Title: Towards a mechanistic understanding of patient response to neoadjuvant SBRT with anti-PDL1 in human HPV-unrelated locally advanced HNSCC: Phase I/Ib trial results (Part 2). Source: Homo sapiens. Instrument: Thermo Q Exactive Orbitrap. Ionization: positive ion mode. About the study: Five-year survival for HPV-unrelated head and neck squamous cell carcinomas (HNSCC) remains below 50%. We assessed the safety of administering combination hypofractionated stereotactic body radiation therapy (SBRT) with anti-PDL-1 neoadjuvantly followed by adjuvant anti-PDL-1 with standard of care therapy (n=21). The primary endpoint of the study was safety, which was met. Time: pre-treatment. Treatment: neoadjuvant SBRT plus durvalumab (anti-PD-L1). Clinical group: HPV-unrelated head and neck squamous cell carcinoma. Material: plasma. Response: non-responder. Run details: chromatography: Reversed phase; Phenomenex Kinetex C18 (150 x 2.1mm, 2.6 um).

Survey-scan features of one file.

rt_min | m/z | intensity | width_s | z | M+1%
0.60 | 88.953 | 1.7e5 | 3 | - | -
0.60 | 158.012 | 1.7e5 | 3 | - | -
0.60 | 105.021 | 1.7e5 | 3 | - | -
0.60 | 72.028 | 1.7e5 | 3 | - | -
0.60 | 284.986 | 1.3e5 | 3 | - | -
0.60 | 434.903 | 1.3e5 | 2 | - | -
0.60 | 136.001 | 1.2e5 | 2 | - | -
0.60 | 181.028 | 3.4e5 | 3 | - | -
0.60 | 186.018 | 2.4e5 | 3 | - | -
0.60 | 375.873 | 2.3e5 | 3 | - | -
0.60 | 312.933 | 1.8e5 | 2 | - | -
0.60 | 70.511 | 1.7e5 | 3 | - | -
0.60 | 106.963 | 1.7e5 | 3 | - | -
0.60 | 377.913 | 1.6e5 | 3 | - | -
0.60 | 145.017 | 1.5e5 | 2 | - | -
0.60 | 398.426 | 1.4e5 | 3 | - | -
0.60 | 79.516 | 1.4e5 | 2 | - | -
0.60 | 71.011 | 1.4e5 | 2 | - | -
0.60 | 95.542 | 1.2e5 | 3 | - | -
0.60 | 92.541 | 1.1e5 | 3 | - | -
0.60 | 119.995 | 9.7e4 | 3 | - | -
0.61 | 300.915 | 3.4e5 | 1 | - | -
0.61 | 111.549 | 3.3e5 | 2 | - | -
0.61 | 526.842 | 3.3e5 | 1 | - | -
0.61 | 81.014 | 3.2e5 | 3 | - | -
0.61 | 300.963 | 3.2e5 | 3 | - | -
0.61 | 111.538 | 3.2e5 | 1 | - | -
0.61 | 101.528 | 3.1e5 | 4 | - | -
0.61 | 91.528 | 3.1e5 | 2 | - | -
0.61 | 134.991 | 2.6e5 | 3 | - | -
0.61 | 158.049 | 2.5e5 | 2 | - | -
0.61 | 217.049 | 2.5e5 | 2 | - | -
0.61 | 175.002 | 2.2e5 | 3 | - | -
0.61 | 588.813 | 2.1e5 | 2 | - | -
0.61 | 80.988 | 2.0e5 | 3 | - | -
0.61 | 241.015 | 2.0e5 | 1 | - | -
0.61 | 74.975 | 2.0e5 | 3 | - | -
0.61 | 88.528 | 2.0e5 | 2 | - | -
0.61 | 117.022 | 1.9e5 | 2 | - | -
0.61 | 115.028 | 1.9e5 | 3 | - | -
0.61 | 93.024 | 1.9e5 | 3 | - | -
0.61 | 389.894 | 1.9e5 | 2 | - | -
0.61 | 321.940 | 1.7e5 | 2 | - | -
0.61 | 133.976 | 1.7e5 | 3 | - | -
0.61 | 272.091 | 1.7e5 | 2 | - | -
0.61 | 356.044 | 1.7e5 | 2 | - | -
0.61 | 218.910 | 1.6e5 | 2 | - | -
0.61 | 92.024 | 1.5e5 | 3 | - | -
0.61 | 118.047 | 1.3e5 | 3 | - | -
0.61 | 106.992 | 8.7e4 | 2 | - | -
0.61 | 453.889 | 3.4e5 | 1 | - | -
0.61 | 106.029 | 3.2e5 | 3 | - | -
0.61 | 278.893 | 2.6e5 | 1 | - | -
0.61 | 239.031 | 2.3e5 | 2 | - | -
0.61 | 177.996 | 2.3e5 | 2 | - | -
0.61 | 103.532 | 2.2e5 | 3 | - | -
0.61 | 173.078 | 1.8e5 | 3 | - | -
0.61 | 140.015 | 1.7e5 | 3 | - | -
0.61 | 317.115 | 1.5e5 | 3 | - | -
0.62 | 261.961 | 3.0e5 | 2 | - | -
0.62 | 606.864 | 2.7e5 | 1 | - | -
0.62 | 570.828 | 2.7e5 | 1 | - | -
0.62 | 389.021 | 2.6e5 | 2 | - | -
0.62 | 457.009 | 1.9e5 | 1 | - | -
0.62 | 206.954 | 1.3e5 | 2 | - | -
0.62 | 848.794 | 3.1e5 | 1 | - | -
0.62 | 320.869 | 3.0e5 | 2 | - | -
0.62 | 900.807 | 2.9e5 | 1 | - | -
0.62 | 544.893 | 2.4e5 | 2 | - | -
0.62 | 292.914 | 2.0e5 | 1 | - | -
0.62 | 456.844 | 1.9e5 | 1 | - | -
0.62 | 274.941 | 1.9e5 | 1 | - | -
0.62 | 524.996 | 1.6e5 | 1 | - | -
0.62 | 605.860 | 9.7e4 | 1 | - | -
0.63 | 245.048 | 2.6e5 | 2 | - | -
0.63 | 449.010 | 1.6e5 | 1 | - | -
0.63 | 916.781 | 1.6e5 | 1 | - | -
0.64 | 531.013 | 3.3e5 | 2 | - | -
0.64 | 343.025 | 3.3e5 | 2 | - | -
0.64 | 463.026 | 3.2e5 | 2 | - | -
0.64 | 270.977 | 2.7e5 | 2 | - | -
0.64 | 381.023 | 2.4e5 | 1 | - | -
0.64 | 336.015 | 2.4e5 | 2 | - | -
0.64 | 193.035 | 2.3e5 | 2 | - | -
0.64 | 516.997 | 2.2e5 | 1 | - | -
0.64 | 720.836 | 2.2e5 | 1 | - | -
0.64 | 329.009 | 1.9e5 | 2 | - | -
0.64 | 268.027 | 1.6e5 | 1 | - | -
0.64 | 286.951 | 1.2e5 | 1 | - | -
0.64 | 129.052 | 8.3e4 | 1 | - | -
0.64 | 938.772 | 3.4e5 | 1 | - | -
0.64 | 396.871 | 3.3e5 | 1 | - | -
0.64 | 464.858 | 3.2e5 | 1 | - | -
0.64 | 818.775 | 3.2e5 | 1 | - | -
0.64 | 584.861 | 2.9e5 | 1 | - | -
0.64 | 652.849 | 2.4e5 | 1 | - | -
0.64 | 328.884 | 2.2e5 | 1 | - | -
0.64 | 192.910 | 2.2e5 | 1 | - | -
0.64 | 216.014 | 1.9e5 | 2 | - | -
0.64 | 201.089 | 1.7e5 | 2 | - | -
0.64 | 192.074 | 1.5e5 | 2 | - | -
0.64 | 713.823 | 1.5e5 | 2 | - | -
0.64 | 150.977 | 1.2e5 | 1 | - | -
0.65 | 84.911 | 1.2e5 | 1 | - | -
0.65 | 255.120 | 1.1e5 | 1 | - | -
0.65 | 199.991 | 1.1e5 | 1 | - | -
0.65 | 302.144 | 7.9e4 | 2 | - | -
0.65 | 165.988 | 2.2e5 | 2 | - | -
0.65 | 116.891 | 1.8e5 | 1 | - | -
0.66 | 192.999 | 2.3e5 | 2 | - | -
0.66 | 298.052 | 1.9e5 | 3 | - | -
0.66 | 100.917 | 1.7e5 | 2 | - | -
0.66 | 172.851 | 2.6e5 | 1 | - | -
0.66 | 238.862 | 2.4e5 | 1 | - | -
0.66 | 436.882 | 2.4e5 | 2 | - | -
0.66 | 214.058 | 2.2e5 | 3 | - | -
0.66 | 185.960 | 1.8e5 | 1 | - | -
0.67 | 158.922 | 2.6e5 | 2 | - | -
0.67 | 115.063 | 2.0e5 | 1 | - | -
0.67 | 88.039 | 1.8e5 | 3 | - | -
0.67 | 205.082 | 1.4e5 | 5 | - | -
0.67 | 141.066 | 3.1e5 | 2 | - | -
0.67 | 434.972 | 3.0e5 | 2 | - | -
0.67 | 381.025 | 2.9e5 | 2 | - | -
0.67 | 483.130 | 1.6e5 | 3 | - | -
0.67 | 494.976 | 1.1e5 | 3 | - | -
0.68 | 179.048 | 3.2e5 | 2 | - | -
0.68 | 390.991 | 2.5e5 | 3 | - | -
0.68 | 273.047 | 1.1e5 | 3 | - | -
0.68 | 921.241 | 3.3e5 | 1 | - | -
0.68 | 117.067 | 3.2e5 | 2 | - | -
0.68 | 174.149 | 3.1e5 | 1 | - | -
0.68 | 965.206 | 3.1e5 | 1 | - | -
0.68 | 134.027 | 3.1e5 | 2 | - | -
0.68 | 271.089 | 2.7e5 | 2 | - | -
0.68 | 267.058 | 2.5e5 | 1 | - | -
0.68 | 73.078 | 2.1e5 | 1 | - | -
0.68 | 176.128 | 2.0e5 | 1 | - | -
0.68 | 124.036 | 1.7e5 | 1 | - | -
0.68 | 83.021 | 1.5e5 | 2 | - | -
0.68 | 158.037 | 1.4e5 | 2 | - | -
0.68 | 99.044 | 1.1e5 | 4 | - | -
0.68 | 98.059 | 1.1e5 | 2 | - | -
0.69 | 178.086 | 3.4e5 | 1 | - | -
0.69 | 152.071 | 3.3e5 | 2 | - | -
0.69 | 122.096 | 3.3e5 | 1 | - | -
0.69 | 241.030 | 3.2e5 | 4 | - | -
0.69 | 172.133 | 3.2e5 | 2 | - | -
0.69 | 262.164 | 3.2e5 | 2 | - | -
0.69 | 212.999 | 3.1e5 | 2 | - | -
0.69 | 276.144 | 3.0e5 | 2 | - | -
0.69 | 210.061 | 2.8e5 | 2 | - | -
0.69 | 529.088 | 2.8e5 | 2 | - | -
0.69 | 202.118 | 2.6e5 | 2 | - | -
0.69 | 69.070 | 2.6e5 | 2 | - | -
0.69 | 231.170 | 2.6e5 | 1 | - | -
0.69 | 91.054 | 2.5e5 | 2 | - | -
0.69 | 187.057 | 2.4e5 | 2 | - | -
0.69 | 143.118 | 2.3e5 | 1 | - | -
0.69 | 200.128 | 2.1e5 | 1 | - | -
0.69 | 171.076 | 2.0e5 | 3 | - | -
0.69 | 771.092 | 2.0e5 | 2 | - | -
0.69 | 171.099 | 1.9e5 | 6 | - | -
0.69 | 527.071 | 1.9e5 | 2 | - | -
0.69 | 201.087 | 1.9e5 | 2 | - | -
0.69 | 159.113 | 1.8e5 | 2 | - | -
0.69 | 187.096 | 1.7e5 | 3 | - | -
0.69 | 174.087 | 1.6e5 | 1 | - | -
0.69 | 180.102 | 1.4e5 | 2 | - | -
0.69 | 286.932 | 1.1e5 | 3 | - | -
0.69 | 571.147 | 8.1e4 | 1 | - | -
0.69 | 369.009 | 2.7e5 | 3 | - | -
0.69 | 131.049 | 2.6e5 | 1 | - | -
0.69 | 252.971 | 2.5e5 | 2 | - | -
0.69 | 270.958 | 2.4e5 | 2 | - | -
0.69 | 248.148 | 2.4e5 | 2 | - | -
0.69 | 219.134 | 2.4e5 | 2 | - | -
0.69 | 149.060 | 2.3e5 | 2 | - | -
0.69 | 682.063 | 2.2e5 | 4 | - | -
0.69 | 479.001 | 2.1e5 | 4 | - | -
0.69 | 749.110 | 1.8e5 | 2 | - | -
0.69 | 210.050 | 1.5e5 | 2 | - | -
0.69 | 263.087 | 1.5e5 | 13 | - | -
0.69 | 350.083 | 1.5e5 | 2 | - | -
0.69 | 139.050 | 1.5e5 | 2 | - | -
0.69 | 173.128 | 1.5e5 | 1 | - | -
0.69 | 149.026 | 1.3e5 | 3 | - | -
0.69 | 959.197 | 1.2e5 | 2 | - | -
0.69 | 698.036 | 1.2e5 | 3 | - | -
0.69 | 203.102 | 1.1e5 | 8 | - | -
0.69 | 184.073 | 1.0e5 | 3 | - | -
0.69 | 87.080 | 9.6e4 | 5 | - | -
0.69 | 128.071 | 9.1e4 | 2 | - | -
0.70 | 191.017 | 3.3e5 | 2 | - | -
0.70 | 135.003 | 3.0e5 | 1 | - | -
0.70 | 81.520 | 2.8e5 | 2 | - | -
0.70 | 261.143 | 2.7e5 | 2 | - | -
0.70 | 159.092 | 2.5e5 | 2 | - | -
0.70 | 139.018 | 2.5e5 | 8 | - | -
0.70 | 472.994 | 2.3e5 | 3 | - | -
